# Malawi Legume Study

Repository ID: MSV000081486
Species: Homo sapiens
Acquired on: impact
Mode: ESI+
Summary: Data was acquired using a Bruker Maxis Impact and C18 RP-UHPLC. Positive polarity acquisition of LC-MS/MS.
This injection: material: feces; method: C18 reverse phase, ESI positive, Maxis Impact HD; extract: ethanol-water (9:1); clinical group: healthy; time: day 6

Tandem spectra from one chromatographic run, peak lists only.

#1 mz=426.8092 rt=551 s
peaks:
  90.977: 999
  107.968: 93
  137.098: 59
  158.964: 116
  184.135: 76
  184.893: 76
  190.904: 182
  203.103: 66
  284.815: 84
  289.124: 69
  304.983: 81
  314.836: 64
  322.243: 84
  357.145: 133
  363.204: 66
  380.396: 64
  408.393: 103
  425.234: 106

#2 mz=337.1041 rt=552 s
peaks:
  82.945: 25
  90.978: 39
  128.110: 18
  140.049: 15
  163.121: 22
  169.022: 18
  170.154: 46
  184.892: 36
  195.966: 31
  237.110: 18
  242.061: 18
  266.984: 22
  279.200: 24
  280.116: 26
  319.292: 39
  331.935: 18
  335.217: 34
  337.104: 999

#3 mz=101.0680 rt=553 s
peaks:
  88.005: 45
  101.071: 999

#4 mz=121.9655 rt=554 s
peaks:
  121.965: 999
  122.099: 431

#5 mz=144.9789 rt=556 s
peaks:
  121.934: 32
  121.966: 999
  123.961: 54
  131.960: 137
  144.982: 310

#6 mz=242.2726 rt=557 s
peaks:
  85.100: 925
  90.976: 999
  104.996: 666
  171.068: 851
  182.024: 999
  184.882: 962
  195.952: 666
  204.050: 629

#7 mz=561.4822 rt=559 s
peaks:
  80.947: 82
  90.976: 115
  101.092: 39
  115.080: 41
  158.962: 65
  184.889: 47
  219.213: 39
  224.866: 47
  226.953: 387
  263.236: 50
  310.318: 91
  333.274: 61
  514.679: 42
  515.308: 65
  559.332: 57
  559.380: 251
  559.514: 229
  561.486: 999

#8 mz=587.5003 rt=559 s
peaks:
  77.100: 124
  184.899: 149
  185.120: 120
  226.946: 224
  231.061: 124
  284.815: 195
  299.109: 124
  302.860: 133
  343.013: 120
  352.807: 162
  353.798: 124
  386.971: 129
  418.779: 133
  513.235: 124
  565.872: 124
  585.305: 137
  585.486: 556
  587.493: 999

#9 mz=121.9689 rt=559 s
peaks:
  95.055: 149
  121.966: 999

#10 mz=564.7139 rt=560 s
peaks:
  90.976: 239
  158.962: 293
  219.211: 178
  226.954: 999
  264.275: 407
  282.273: 624
  283.263: 193
  299.300: 146
  310.314: 407
  352.801: 228
  429.786: 160
  544.508: 360
  561.320: 293
  561.359: 239
  561.484: 842
  562.322: 374
  562.489: 949
  564.722: 966

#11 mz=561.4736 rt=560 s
peaks:
  90.977: 235
  158.961: 343
  184.887: 411
  208.866: 145
  226.954: 529
  262.251: 136
  264.263: 163
  280.281: 181
  282.274: 181
  290.940: 127
  326.880: 131
  440.658: 127
  515.316: 136
  544.508: 375
  559.318: 199
  559.364: 547
  559.465: 239
  559.518: 999

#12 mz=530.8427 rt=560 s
peaks:
  90.974: 255
  132.107: 126
  158.963: 107
  190.903: 208
  192.905: 145
  196.856: 76
  209.908: 72
  226.952: 999
  228.944: 91
  230.002: 76
  258.211: 95
  266.903: 79
  315.966: 91
  321.929: 82
  360.976: 82
  369.787: 104
  393.896: 79
  448.950: 76

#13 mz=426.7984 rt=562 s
peaks:
  90.976: 999
  117.077: 75
  120.988: 75
  190.906: 272
  193.125: 81
  208.916: 100
  216.924: 81
  225.161: 72
  226.950: 125
  284.815: 100
  301.015: 81
  358.151: 81
  358.911: 91
  384.969: 72
  406.986: 94
  408.377: 103
  424.205: 75
  425.284: 113

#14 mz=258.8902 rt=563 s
peaks:
  87.975: 100
  90.976: 999
  159.070: 75
  191.017: 123
  246.915: 109
  257.148: 78

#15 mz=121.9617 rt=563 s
peaks:
  83.061: 45
  121.965: 999

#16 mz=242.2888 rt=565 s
peaks:
  85.103: 999
  107.963: 399
  159.091: 724
  174.010: 649
  184.893: 574
  191.997: 474
  200.097: 649
  225.185: 649
  231.910: 449
  238.876: 474

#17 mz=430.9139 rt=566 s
peaks:
  80.947: 99
  90.974: 285
  150.100: 77
  158.966: 232
  159.973: 80
  169.043: 99
  193.084: 80
  218.863: 80
  220.968: 80
  226.949: 999
  227.952: 80
  260.933: 84
  296.094: 87
  296.868: 124
  429.107: 93
  429.239: 80
  429.294: 167
  429.373: 207

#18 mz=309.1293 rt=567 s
peaks:
  82.943: 90
  90.962: 87
  90.979: 117
  135.077: 70
  137.095: 90
  140.906: 53
  170.962: 74
  171.084: 60
  175.959: 87
  208.181: 100
  249.106: 67
  262.258: 53
  270.286: 53
  287.955: 87
  307.098: 110
  307.193: 87
  307.292: 100
  309.127: 999

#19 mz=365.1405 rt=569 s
peaks:
  90.973: 63
  91.979: 65
  121.098: 94
  123.119: 65
  163.154: 91
  184.891: 136
  195.056: 78
  221.116: 65
  223.090: 68
  226.955: 110
  227.956: 73
  238.930: 94
  286.105: 78
  322.153: 86
  347.126: 68
  363.115: 68
  363.174: 120
  365.139: 999

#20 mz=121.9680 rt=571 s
peaks:
  95.059: 999

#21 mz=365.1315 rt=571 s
peaks:
  90.973: 97
  91.982: 77
  105.034: 80
  113.060: 82
  135.974: 80
  139.080: 85
  158.956: 77
  177.100: 82
  184.884: 174
  189.031: 80
  195.006: 88
  226.954: 177
  227.951: 97
  233.118: 80
  265.151: 80
  305.170: 82
  363.094: 77
  365.137: 999

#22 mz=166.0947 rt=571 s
peaks:
  83.060: 58
  92.881: 32
  124.087: 663
  125.072: 86
  148.087: 37
  149.085: 24
  150.071: 20
  164.094: 24
  164.111: 22
  166.097: 999

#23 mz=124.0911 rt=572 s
peaks:
  83.061: 999
  84.052: 428
  107.062: 650

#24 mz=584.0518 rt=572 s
peaks:
  147.002: 241
  158.960: 366
  162.997: 223
  184.961: 259
  195.973: 241
  202.903: 250
  213.979: 276
  243.939: 250
  262.983: 366
  307.032: 232
  322.224: 250
  330.301: 232
  356.882: 276
  496.897: 339
  523.292: 294
  537.914: 241
  581.276: 232
  582.375: 999

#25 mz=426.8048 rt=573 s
peaks:
  80.946: 166
  90.977: 999
  92.981: 95
  124.095: 95
  132.987: 78
  146.911: 91
  159.075: 102
  162.066: 88
  190.877: 68
  226.952: 125
  226.970: 98
  275.158: 88
  307.105: 85
  321.907: 71
  351.960: 125
  361.033: 88
  367.199: 75
  384.953: 68

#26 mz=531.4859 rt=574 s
peaks:
  83.024: 33
  90.975: 135
  107.966: 48
  121.096: 25
  158.963: 97
  161.026: 30
  184.891: 58
  190.906: 41
  190.965: 23
  226.951: 367
  227.969: 45
  294.941: 40
  352.816: 24
  362.934: 52
  513.520: 24
  527.856: 24
  529.395: 23
  531.488: 999

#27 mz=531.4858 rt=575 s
peaks:
  90.975: 10
  137.128: 13
  152.045: 11
  158.965: 25
  170.032: 16
  184.890: 17
  190.899: 14
  226.950: 144
  284.799: 11
  360.980: 11
  395.119: 13
  420.903: 10
  446.162: 12
  463.212: 12
  529.304: 10
  529.340: 13
  529.412: 10
  531.486: 999

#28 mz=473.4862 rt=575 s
peaks:
  140.071: 174
  183.907: 101
  200.952: 164
  204.108: 82
  259.013: 76
  262.915: 76
  268.963: 149
  270.975: 98
  275.245: 95
  277.274: 98
  290.271: 89
  296.133: 76
  301.898: 89
  336.776: 85
  470.268: 79
  471.212: 111
  471.335: 500
  473.483: 999

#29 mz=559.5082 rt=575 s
peaks:
  87.045: 194
  90.976: 529
  158.962: 246
  170.032: 231
  183.903: 171
  190.903: 179
  226.920: 194
  226.948: 999
  283.269: 186
  284.808: 544
  295.894: 171
  346.086: 186
  375.166: 246
  392.131: 171
  401.095: 194
  515.335: 418
  556.775: 239
  557.314: 201

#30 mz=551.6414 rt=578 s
peaks:
  80.944: 182
  87.978: 207
  186.138: 170
  190.909: 201
  205.967: 226
  213.104: 176
  216.922: 767
  259.105: 163
  285.236: 220
  298.350: 999
  299.352: 214
  302.857: 176
  310.319: 163
  402.773: 170
  414.973: 170
  422.297: 176
  459.740: 176
  494.264: 258

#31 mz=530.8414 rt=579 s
peaks:
  75.986: 61
  90.977: 75
  158.962: 361
  189.014: 63
  195.971: 73
  226.950: 999
  247.935: 61
  288.958: 75
  294.933: 107
  359.058: 63
  362.929: 77
  386.868: 61
  392.118: 61
  397.089: 61
  416.984: 63
  465.005: 71
  486.023: 61
  514.417: 67

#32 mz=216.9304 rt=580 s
peaks:
  80.946: 999
  90.978: 666
  116.969: 262
  149.105: 182
  156.136: 232
  175.114: 182
  177.100: 242

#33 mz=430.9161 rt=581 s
peaks:
  86.105: 64
  90.975: 373
  158.965: 219
  159.966: 67
  161.019: 62
  175.034: 76
  184.887: 67
  203.053: 69
  205.118: 59
  226.949: 999
  242.844: 57
  254.248: 90
  347.003: 100
  355.318: 69
  362.929: 121
  365.130: 57
  429.281: 176
  429.311: 176

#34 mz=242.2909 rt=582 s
peaks:
  87.055: 567
  90.976: 621
  107.970: 675
  117.979: 459
  130.072: 648
  141.160: 864
  155.082: 567
  162.074: 486
  163.078: 675
  175.032: 999
  184.086: 567
  193.994: 459
  198.958: 756
  226.078: 648
  238.000: 945

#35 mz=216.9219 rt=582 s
peaks:
  80.921: 314
  80.945: 842
  82.943: 285
  90.974: 999
  119.059: 228
  130.066: 243
  148.085: 300
  148.919: 357
  158.960: 371
  174.123: 342
  184.076: 371
  187.102: 342
  215.137: 514

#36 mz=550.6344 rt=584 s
peaks:
  188.971: 10
  217.050: 12
  217.162: 14
  218.917: 16
  251.068: 14
  255.028: 12
  288.875: 12
  296.330: 16
  298.350: 136
  299.349: 12
  385.048: 12
  390.265: 11
  480.884: 10
  489.314: 12
  535.301: 11
  538.813: 11
  547.401: 10
  550.629: 999

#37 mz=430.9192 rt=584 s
peaks:
  90.975: 484
  100.953: 76
  156.074: 64
  158.965: 161
  161.019: 64
  184.979: 69
  226.951: 999
  227.956: 105
  245.067: 87
  281.099: 66
  294.939: 97
  336.958: 110
  363.007: 127
  364.957: 89
  371.174: 74
  428.311: 71
  429.279: 420
  429.330: 217

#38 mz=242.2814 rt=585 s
peaks:
  74.934: 69
  85.102: 65
  107.964: 120
  175.950: 54
  187.114: 41
  201.106: 34
  227.206: 78
  242.285: 999

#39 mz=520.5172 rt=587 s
peaks:
  80.948: 441
  109.105: 376
  158.961: 337
  169.038: 415
  216.919: 506
  226.954: 999
  237.110: 376
  252.267: 493
  264.271: 804
  265.271: 610
  286.998: 376
  291.145: 402
  298.356: 623
  347.301: 389
  404.863: 337
  514.141: 454
  517.342: 467
  518.309: 545

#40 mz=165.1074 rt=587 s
peaks:
  83.061: 150
  111.066: 74
  119.975: 53
  124.063: 167
  124.087: 999
  125.070: 324
  125.094: 80
  141.817: 114
  148.046: 67
  148.087: 214
  165.108: 829

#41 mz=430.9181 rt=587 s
peaks:
  90.977: 457
  107.968: 43
  129.994: 56
  158.961: 217
  191.006: 42
  205.151: 45
  225.010: 45
  226.870: 43
  226.951: 999
  229.088: 56
  261.148: 67
  281.918: 61
  295.887: 47
  295.942: 42
  327.112: 63
  362.918: 61
  429.248: 94
  429.283: 186

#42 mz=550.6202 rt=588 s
peaks:
  90.974: 15
  117.083: 12
  124.047: 13
  158.964: 14
  197.029: 14
  213.041: 13
  226.948: 16
  232.086: 15
  298.348: 154
  299.351: 21
  308.094: 13
  311.084: 14
  431.402: 14
  481.218: 21
  496.272: 14
  547.315: 12
  548.333: 13
  550.628: 999

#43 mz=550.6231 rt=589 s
peaks:
  87.979: 10
  90.978: 28
  158.963: 14
  163.035: 11
  216.926: 17
  218.919: 10
  243.950: 10
  286.079: 11
  298.348: 93
  299.346: 32
  308.870: 12
  315.137: 10
  416.898: 13
  419.057: 12
  443.828: 10
  547.169: 12
  548.364: 14
  550.627: 999

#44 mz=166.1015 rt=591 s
peaks:
  83.057: 24
  84.044: 27
  107.057: 35
  108.084: 28
  116.845: 25
  120.075: 34
  123.090: 22
  124.050: 24
  124.086: 631
  125.072: 82
  126.072: 22
  149.050: 27
  149.071: 20
  149.090: 25
  160.988: 21
  166.098: 999

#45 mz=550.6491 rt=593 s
peaks:
  101.062: 138
  111.093: 287
  132.986: 143
  161.922: 244
  163.001: 197
  216.925: 308
  224.101: 191
  250.050: 175
  297.136: 133
  298.350: 999
  299.347: 335
  344.866: 138
  345.238: 218
  349.211: 138
  410.974: 149
  415.123: 159
  480.993: 191
  484.851: 149

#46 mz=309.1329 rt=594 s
peaks:
  104.116: 80
  106.950: 67
  162.999: 83
  172.971: 52
  214.097: 62
  239.143: 44
  241.188: 52
  242.923: 72
  243.938: 47
  249.109: 52
  307.146: 109
  309.130: 999

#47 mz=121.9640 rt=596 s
peaks:
  93.068: 43
  121.966: 999

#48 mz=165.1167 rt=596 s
peaks:
  109.074: 83
  120.080: 54
  124.087: 999
  125.065: 148
  136.119: 83

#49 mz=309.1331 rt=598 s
peaks:
  90.977: 250
  104.992: 53
  111.006: 59
  158.957: 59
  169.037: 59
  175.003: 53
  175.032: 66
  189.086: 59
  242.848: 78
  306.088: 59
  307.157: 131
  309.129: 999

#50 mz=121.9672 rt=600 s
peaks:
  110.733: 48
  121.966: 999

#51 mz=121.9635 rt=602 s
peaks:
  83.058: 94
  121.965: 999

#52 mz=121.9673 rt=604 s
peaks:
  81.041: 39
  103.955: 19
  121.965: 999

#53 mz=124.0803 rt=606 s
peaks:
  123.057: 6
  123.091: 118
  123.963: 44
  124.087: 999

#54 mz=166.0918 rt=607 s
peaks:
  81.042: 33
  83.061: 82
  84.047: 49
  107.998: 35
  109.030: 35
  109.073: 31
  122.084: 43
  122.984: 47
  124.062: 43
  124.086: 999
  125.075: 213
  148.085: 219
  149.085: 137

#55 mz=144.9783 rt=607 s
peaks:
  121.966: 999
  131.960: 113

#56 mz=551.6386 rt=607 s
peaks:
  80.948: 29
  85.098: 21
  162.995: 19
  184.884: 31
  214.952: 21
  224.925: 19
  243.943: 23
  298.348: 127
  299.348: 56
  326.878: 21
  386.685: 26
  414.682: 20
  468.955: 19
  477.946: 21
  510.924: 19
  549.265: 21
  549.709: 22
  551.635: 999

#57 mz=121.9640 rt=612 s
peaks:
  80.938: 60
  83.059: 67
  96.079: 36
  121.966: 999

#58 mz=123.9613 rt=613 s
peaks:
  83.058: 999
  107.061: 576
  116.968: 423
  122.086: 356

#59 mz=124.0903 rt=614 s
peaks:
  83.040: 5
  84.065: 5
  84.080: 8
  96.954: 7
  102.957: 5
  107.059: 6
  124.086: 999

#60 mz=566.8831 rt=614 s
peaks:
  90.976: 184
  140.968: 130
  146.914: 110
  158.966: 712
  226.953: 999
  281.299: 184
  282.277: 164
  294.922: 124
  295.897: 150
  296.334: 94
  310.314: 104
  327.345: 124
  362.924: 250
  408.208: 114
  430.929: 174
  453.851: 94
  527.940: 100
  565.311: 94
